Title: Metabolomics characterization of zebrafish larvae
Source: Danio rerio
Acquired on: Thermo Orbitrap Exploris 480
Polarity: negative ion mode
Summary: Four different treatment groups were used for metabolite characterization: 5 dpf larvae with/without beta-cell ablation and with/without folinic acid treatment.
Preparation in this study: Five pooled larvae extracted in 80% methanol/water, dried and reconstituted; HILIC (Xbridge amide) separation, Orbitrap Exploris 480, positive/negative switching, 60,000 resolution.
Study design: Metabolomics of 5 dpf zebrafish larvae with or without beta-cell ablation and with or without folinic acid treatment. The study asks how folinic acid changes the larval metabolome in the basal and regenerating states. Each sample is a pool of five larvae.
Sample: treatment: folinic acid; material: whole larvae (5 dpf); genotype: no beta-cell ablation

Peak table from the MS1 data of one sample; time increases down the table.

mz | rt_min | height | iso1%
116.929 | 9.84 | 1.4e5 | -
96.970 | 9.85 | 5.4e5 | -
120.032 | 9.87 | 1.7e5 | -
85.004 | 9.88 | 4.9e5 | -
116.929 | 9.89 | 1.7e5 | -
83.025 | 9.91 | 2.1e5 | -
103.015 | 9.91 | 1.5e5 | -
98.025 | 9.91 | 1.1e5 | -
119.035 | 9.93 | 3.1e5 | 6
120.032 | 9.93 | 2.3e5 | -
202.091 | 9.93 | 6.6e4 | -
202.066 | 9.93 | 6.1e4 | -
93.021 | 10.01 | 9.4e4 | -
74.025 | 10.01 | 5.8e4 | -
96.970 | 10.02 | 6.0e5 | -
124.002 | 10.02 | 4.2e5 | -
88.004 | 10.02 | 1.2e5 | -
121.030 | 10.09 | 2.4e5 | -
120.032 | 10.09 | 2.0e5 | -
105.019 | 10.09 | 5.8e4 | -
83.025 | 10.15 | 2.2e5 | -
85.004 | 10.17 | 5.6e5 | -
121.030 | 10.17 | 1.9e5 | -
89.024 | 10.18 | 9.9e4 | -
102.020 | 10.18 | 8.5e4 | -
120.032 | 10.20 | 2.0e5 | -
124.002 | 10.21 | 3.0e5 | -
116.929 | 10.21 | 2.8e5 | -
83.025 | 10.26 | 2.8e5 | -
106.041 | 10.26 | 1.3e5 | -
98.025 | 10.26 | 1.3e5 | -
101.024 | 10.26 | 1.1e5 | -
96.970 | 10.27 | 5.3e5 | -
119.035 | 10.27 | 3.1e5 | -
127.001 | 10.30 | 3.2e5 | -
88.004 | 10.32 | 1.2e5 | -
120.032 | 10.33 | 1.7e5 | -
202.090 | 10.35 | 6.6e4 | -
202.090 | 10.35 | 6.4e4 | -
119.035 | 10.36 | 2.5e5 | -
